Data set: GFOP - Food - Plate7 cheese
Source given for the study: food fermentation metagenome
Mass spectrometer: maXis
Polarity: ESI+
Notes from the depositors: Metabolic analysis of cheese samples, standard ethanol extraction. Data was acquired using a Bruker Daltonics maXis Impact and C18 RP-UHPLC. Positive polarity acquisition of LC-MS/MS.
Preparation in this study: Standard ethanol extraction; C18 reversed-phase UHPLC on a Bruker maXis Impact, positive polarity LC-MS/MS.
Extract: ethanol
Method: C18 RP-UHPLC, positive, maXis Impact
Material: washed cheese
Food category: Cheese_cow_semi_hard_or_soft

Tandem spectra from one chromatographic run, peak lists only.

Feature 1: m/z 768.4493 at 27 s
768.4485 = 100
244.1284 = 51
646.8878 = 27
647.3898 = 20
519.3154 = 8
147.0769 = 8
759.9382 = 8
488.8002 = 7
647.8936 = 7
633.3927 = 7
632.8934 = 7
760.4385 = 6
590.3477 = 6
245.1321 = 5
561.8372 = 5
729.4474 = 4
638.3786 = 4
489.3018 = 4
590.8502 = 4
231.1250 = 4
679.3511 = 4
638.8748 = 3

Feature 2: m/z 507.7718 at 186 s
217.1180 = 100
314.1706 = 77
474.2104 = 43
363.1789 = 39
266.1248 = 36
346.1509 = 27
473.2250 = 27
70.0662 = 23
345.1661 = 22
491.2378 = 20
155.0917 = 20
110.0712 = 19
237.1172 = 18
315.1768 = 16
218.1192 = 14
191.0818 = 13
446.2148 = 11
235.1184 = 10
476.2639 = 10
296.1605 = 10
208.1066 = 9
246.1248 = 9

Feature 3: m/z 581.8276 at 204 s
453.2117 = 100
120.0804 = 26
454.2178 = 23
219.1482 = 20
245.1146 = 20
129.1001 = 17
356.1555 = 16
536.2474 = 14
169.0965 = 14
560.2682 = 14
240.1351 = 12
564.2393 = 12
487.1920 = 11
511.2192 = 11
141.1020 = 11
357.2135 = 11
338.1426 = 11
581.8285 = 9
462.2380 = 9
558.0244 = 9
382.6943 = 8
532.2974 = 8

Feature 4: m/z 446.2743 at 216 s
169.1333 = 100
197.1280 = 31
155.0798 = 23
312.1672 = 14
70.0664 = 14
170.1373 = 13
393.2241 = 12
336.2007 = 11
127.0862 = 9
173.0932 = 9
254.1495 = 8
226.1549 = 7
197.1043 = 6
329.1955 = 6
112.0868 = 6
239.1510 = 5
410.2511 = 4
368.2304 = 4
339.2443 = 4
367.2376 = 4
268.1677 = 4
198.1343 = 3

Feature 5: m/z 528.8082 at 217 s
279.1334 = 100
129.1018 = 31
438.2348 = 19
280.1363 = 17
181.0966 = 15
528.8073 = 13
209.0914 = 11
375.7467 = 8
420.2242 = 8
410.2410 = 8
70.0661 = 7
324.1989 = 7
367.7309 = 7
376.1988 = 7
455.2624 = 7
319.2035 = 7
230.1496 = 6
337.1874 = 6
424.2741 = 6
439.2365 = 5
332.1947 = 5
84.0812 = 5

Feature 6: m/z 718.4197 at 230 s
244.1292 = 100
169.1339 = 40
185.1645 = 29
524.3211 = 23
197.1278 = 20
504.2456 = 18
514.2826 = 17
213.1587 = 16
612.8443 = 16
612.3417 = 15
310.2119 = 15
147.0770 = 14
354.2138 = 13
514.7833 = 13
425.2504 = 12
245.1313 = 12
226.1186 = 12
698.4083 = 10
621.3712 = 8
699.4108 = 6
525.3215 = 6
505.2475 = 5

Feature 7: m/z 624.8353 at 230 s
622.0289 = 100
623.0327 = 16
540.0059 = 10
477.9893 = 4
558.0159 = 3
475.9928 = 2
393.9711 = 2
455.9876 = 2
413.9789 = 1
415.9724 = 1
541.0098 = 1

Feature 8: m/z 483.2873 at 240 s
215.1383 = 100
211.1431 = 32
183.1492 = 24
308.1982 = 17
409.2495 = 17
216.1412 = 15
70.0660 = 14
230.1139 = 12
312.1929 = 12
126.0535 = 11
391.2366 = 10
86.0972 = 9
129.1017 = 9
169.1332 = 8
195.1113 = 8
294.1808 = 8
392.2302 = 7
426.2689 = 6
313.1488 = 6
410.2451 = 6
184.1514 = 6
421.2812 = 5

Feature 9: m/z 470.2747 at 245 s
229.1540 = 100
155.0814 = 35
127.0861 = 31
70.0662 = 26
342.2029 = 22
410.2517 = 20
467.2725 = 17
230.1567 = 16
382.2547 = 11
393.2234 = 11
439.2774 = 10
254.1519 = 10
342.7032 = 9
411.2542 = 8
169.1324 = 8
313.6925 = 7
413.2304 = 7
427.2745 = 7
336.2032 = 7
226.1542 = 7
183.1489 = 6
132.0826 = 6

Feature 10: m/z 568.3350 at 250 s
169.1333 = 100
197.1281 = 49
568.3352 = 14
155.0816 = 11
70.0662 = 11
170.1364 = 11
310.2118 = 8
116.0702 = 7
198.1318 = 6
393.2246 = 5
410.2512 = 5
367.2350 = 4
336.2032 = 4
556.2906 = 4
523.3329 = 4
302.1500 = 3
510.8063 = 3
217.1339 = 3
254.1497 = 3
127.0861 = 3
185.1652 = 3
226.1546 = 3

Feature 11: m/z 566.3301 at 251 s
169.1333 = 100
197.1283 = 48
155.0815 = 12
170.1363 = 10
70.0661 = 9
116.0702 = 8
310.2133 = 7
393.2236 = 6
198.1314 = 5
410.2506 = 5
523.3357 = 5
336.2029 = 5
556.2870 = 4
263.1392 = 4
367.2339 = 4
226.1548 = 4
254.1501 = 4
127.0867 = 3
217.1331 = 3
245.1281 = 3
302.1489 = 3
339.2389 = 3

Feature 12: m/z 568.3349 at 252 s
169.1333 = 100
197.1285 = 46
155.0816 = 12
568.3351 = 12
70.0660 = 11
170.1352 = 11
310.2131 = 7
116.0703 = 6
198.1308 = 6
393.2247 = 5
410.2514 = 5
367.2344 = 5
336.2031 = 4
556.2901 = 4
523.3358 = 4
127.0865 = 4
302.1493 = 4
217.1332 = 3
254.1498 = 3
226.1540 = 3
245.1283 = 3
185.1648 = 3

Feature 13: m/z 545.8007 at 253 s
217.1334 = 100
227.1019 = 86
326.1714 = 56
245.1282 = 53
351.2037 = 53
199.1081 = 35
460.7474 = 29
120.0817 = 29
204.1348 = 28
143.1170 = 27
70.0665 = 23
450.2749 = 22
473.2422 = 18
218.1377 = 17
374.1732 = 16
129.1019 = 15
171.1121 = 15
338.6862 = 14
461.2454 = 13
147.1122 = 12
327.1751 = 10
169.0983 = 10

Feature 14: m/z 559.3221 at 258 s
185.1650 = 100
244.0933 = 48
86.0968 = 42
322.1882 = 26
213.1604 = 26
358.1362 = 24
435.2724 = 21
228.1331 = 19
200.1377 = 17
72.0824 = 15
548.3571 = 13
186.1663 = 12
216.0973 = 11
305.1616 = 11
253.1640 = 10
136.0750 = 10
471.2206 = 10
515.3292 = 8
227.0650 = 8
244.1290 = 8
357.1738 = 7
341.1068 = 7

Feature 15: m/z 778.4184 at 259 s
292.1293 = 100
136.0757 = 89
421.1715 = 57
778.4180 = 57
181.0965 = 52
568.3325 = 31
258.1081 = 29
197.1278 = 26
568.8397 = 26
769.4331 = 25
275.1021 = 24
293.1331 = 23
169.1345 = 23
249.1623 = 22
277.1532 = 21
534.2572 = 20
647.3395 = 18
264.1343 = 17
406.1982 = 16
770.4240 = 14
422.1792 = 13
730.3743 = 12

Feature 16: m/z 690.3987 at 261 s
213.1232 = 100
633.8544 = 23
634.3602 = 17
214.1251 = 14
183.1493 = 11
690.4019 = 8
634.8606 = 7
211.1428 = 7
116.0695 = 6
70.0662 = 5
638.3514 = 3
197.1267 = 3
584.3387 = 3
478.2618 = 3
86.0978 = 3
409.2461 = 3
195.1120 = 2
126.0553 = 2
296.1980 = 2
527.7952 = 2
308.1976 = 2
585.3286 = 2

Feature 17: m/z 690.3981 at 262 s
213.1234 = 100
633.8558 = 24
214.1255 = 16
634.3583 = 14
211.1442 = 11
183.1495 = 10
116.0710 = 8
690.3970 = 8
197.1272 = 6
634.8628 = 6
169.1324 = 4
638.3528 = 3
312.1932 = 3
308.1947 = 3
527.7979 = 3
70.0661 = 3
86.0956 = 3
568.8397 = 3
537.3016 = 3
215.1269 = 3
568.3337 = 3
650.3882 = 3

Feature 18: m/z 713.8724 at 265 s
244.1290 = 100
147.0767 = 25
245.1327 = 17
213.1222 = 16
365.2200 = 13
281.1257 = 7
337.2234 = 7
695.3156 = 7
227.0998 = 6
668.8556 = 6
212.1052 = 6
129.1030 = 5
120.0823 = 5
338.2226 = 5
217.1314 = 5
609.3411 = 4
130.0475 = 4
155.0703 = 4
246.1305 = 4
86.0954 = 4
695.8074 = 4
696.3157 = 4

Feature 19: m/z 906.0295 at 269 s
213.1229 = 100
566.3306 = 15
214.1264 = 11
197.1306 = 6
749.9380 = 6
296.1968 = 5
567.3304 = 5
638.3506 = 5
602.3419 = 5
453.2448 = 5
750.4381 = 4
169.1338 = 4
312.1916 = 4
799.9649 = 3
700.9039 = 3
799.4736 = 3
750.9386 = 3
700.3994 = 3
641.8537 = 3
834.4763 = 2
602.8430 = 2
116.0711 = 2

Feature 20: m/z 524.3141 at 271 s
136.0753 = 100
249.1598 = 34
258.1081 = 12
137.0784 = 11
401.2883 = 11
288.2031 = 10
514.3719 = 9
371.1924 = 9
86.0968 = 9
271.1766 = 8
277.1543 = 7
240.0975 = 7
250.1629 = 6
129.0657 = 4
353.1834 = 4
214.1548 = 4
253.1656 = 4
119.0486 = 4
215.1393 = 4
147.0763 = 3
175.1187 = 3
515.3743 = 3

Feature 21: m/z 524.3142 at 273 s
136.0753 = 100
249.1587 = 33
258.1086 = 12
401.2884 = 12
86.0970 = 11
271.1734 = 9
137.0775 = 8
371.1941 = 8
514.3784 = 7
215.1401 = 6
240.0970 = 6
288.2035 = 6
277.1519 = 5
129.0670 = 5
147.0771 = 5
250.1624 = 5
214.1561 = 4
242.1476 = 4
175.1164 = 4
353.1849 = 3
119.0468 = 3
230.1171 = 3

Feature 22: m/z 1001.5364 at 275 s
326.2069 = 100
1001.5333 = 21
229.1545 = 18
327.2103 = 16
838.4319 = 7
781.8889 = 6
838.9341 = 6
782.3903 = 6
340.1586 = 5
453.2419 = 4
839.4271 = 4
226.1202 = 3
408.1934 = 3
782.8873 = 3
824.9371 = 3
425.2585 = 2
778.4523 = 2
230.1571 = 2
886.9497 = 2
887.4508 = 2
839.9258 = 2
328.2103 = 2

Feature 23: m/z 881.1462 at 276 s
217.1193 = 100
213.1589 = 99
136.0750 = 88
116.0707 = 87
753.4142 = 79
638.3488 = 77
537.3005 = 71
308.1962 = 67
409.2447 = 61
391.2350 = 59
185.1646 = 57
340.1623 = 44
453.2438 = 44
230.1115 = 43
519.2935 = 35
639.3554 = 35
376.2247 = 34
735.4023 = 32
620.3448 = 29
538.3038 = 28
754.4206 = 27
842.7948 = 25

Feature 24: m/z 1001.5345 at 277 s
326.2077 = 100
327.2102 = 20
1001.5383 = 18
229.1552 = 18
838.4329 = 11
838.9362 = 8
781.8918 = 8
839.4393 = 6
453.2456 = 5
782.3871 = 4
230.1586 = 4
782.8956 = 4
328.2135 = 4
340.1655 = 4
700.3942 = 3
699.3887 = 3
886.9716 = 3
425.2553 = 2
778.4449 = 2
997.6062 = 2
408.1907 = 2
261.1220 = 2

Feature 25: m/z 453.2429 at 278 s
120.0805 = 100
217.1329 = 75
227.1028 = 73
245.1283 = 50
199.1076 = 49
166.0842 = 43
70.0663 = 28
169.1347 = 20
298.1760 = 19
445.7445 = 18
342.1798 = 17
326.1701 = 16
169.0964 = 16
143.1158 = 15
121.0823 = 14
171.1114 = 13
228.1067 = 13
268.1642 = 13
430.2438 = 11
197.1287 = 11
218.1388 = 10
374.1747 = 9

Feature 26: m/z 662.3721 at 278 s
245.1132 = 100
397.2454 = 24
496.3131 = 23
583.3241 = 19
298.1764 = 17
455.2666 = 13
246.1155 = 11
342.1809 = 11
584.3254 = 7
497.3164 = 7
398.2481 = 6
296.1980 = 6
355.1609 = 6
199.1076 = 6
197.1272 = 6
593.3655 = 5
427.2708 = 5
297.1886 = 5
70.0657 = 4
369.2510 = 4
472.2935 = 4
468.3198 = 4

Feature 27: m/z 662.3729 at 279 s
245.1131 = 100
397.2451 = 24
496.3133 = 24
298.1767 = 21
583.3250 = 18
246.1163 = 14
455.2655 = 12
342.1812 = 12
199.1078 = 8
296.1967 = 7
497.3155 = 7
584.3285 = 7
398.2461 = 6
197.1290 = 6
355.1616 = 6
369.2499 = 5
297.1864 = 5
70.0658 = 5
209.0907 = 5
148.0595 = 5
593.3671 = 5
472.2911 = 5

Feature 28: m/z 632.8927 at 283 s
461.2695 = 100
231.1701 = 91
461.7696 = 69
183.1497 = 53
398.7459 = 49
517.8113 = 44
211.1437 = 42
86.0965 = 41
404.7255 = 40
376.2171 = 38
412.7427 = 36
447.2726 = 35
518.3154 = 31
503.8145 = 28
462.2710 = 26
413.2445 = 23
518.8135 = 18
70.0665 = 18
405.2231 = 18
399.2456 = 17
523.3369 = 15
129.1011 = 14

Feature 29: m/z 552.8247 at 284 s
193.0970 = 100
136.0755 = 91
221.0920 = 31
86.0969 = 25
401.2876 = 23
288.2027 = 20
514.3715 = 19
258.1081 = 17
371.1933 = 15
194.0999 = 13
271.1765 = 13
215.1388 = 12
243.1340 = 12
529.3458 = 9
137.0789 = 8
240.0979 = 8
334.1756 = 8
253.1657 = 7
214.1547 = 7
353.1829 = 6
249.1592 = 6
402.2911 = 6

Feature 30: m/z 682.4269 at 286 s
185.1650 = 100
510.8036 = 98
231.1703 = 93
567.3452 = 61
511.3054 = 58
213.1595 = 52
86.0968 = 49
404.7275 = 44
183.1494 = 43
567.8464 = 41
211.1440 = 41
462.2763 = 37
461.2690 = 36
441.3070 = 26
623.8881 = 22
461.7710 = 22
169.1329 = 20
462.7776 = 20
553.3496 = 20
511.8071 = 19
448.2793 = 19
624.3893 = 19
